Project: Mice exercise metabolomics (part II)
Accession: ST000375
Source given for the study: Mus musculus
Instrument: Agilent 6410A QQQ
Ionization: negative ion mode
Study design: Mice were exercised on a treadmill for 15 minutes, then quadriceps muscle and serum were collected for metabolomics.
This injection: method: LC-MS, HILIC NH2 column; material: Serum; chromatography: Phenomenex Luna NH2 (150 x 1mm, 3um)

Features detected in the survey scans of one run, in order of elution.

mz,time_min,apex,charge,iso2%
134.896,19.65,1.1e3,-,-
292.894,19.66,2.6e3,-,-
248.976,19.68,2.1e3,-,-
958.973,19.68,1.2e3,-,-
489.283,19.68,1.2e3,-,-
160.846,19.70,1.5e3,-,-
330.920,19.70,1.5e3,-,-
257.931,19.70,9.2e2,-,-
249.038,19.71,2.9e3,-,-
209.937,19.71,1.9e3,-,-
214.914,19.71,1.7e3,-,-
196.907,19.71,1.3e3,-,-
297.827,19.71,1.1e3,-,-
255.237,19.73,3.5e3,-,-
136.939,19.78,2.3e3,-,-
138.943,19.78,9.4e2,-,-
233.926,19.80,3.2e3,-,-
312.909,19.80,2.1e3,-,-
174.955,19.80,2.0e3,-,-
310.904,19.80,1.9e3,-,-
285.102,19.80,1.0e3,-,-
258.923,19.81,3.3e3,-,-
297.823,19.81,1.3e3,-,-
268.903,19.81,1.0e3,-,-
327.022,19.81,8.8e2,-,-
173.960,19.83,1.8e3,-,-
503.277,19.83,1.3e3,-,-
380.016,19.83,1.2e3,-,-
212.929,19.83,8.8e2,-,-
197.810,19.85,2.2e3,-,-
176.048,19.85,1.1e3,-,-
487.285,19.88,2.1e3,-,-
289.910,19.88,9.8e2,-,-
299.819,19.88,9.2e2,-,-
186.975,19.88,8.6e2,-,-
261.074,19.93,1.1e3,-,-
250.995,19.95,1.1e3,-,-
173.967,19.96,1.7e3,-,-
258.936,19.98,3.7e3,-,-
255.249,19.98,3.2e3,-,-
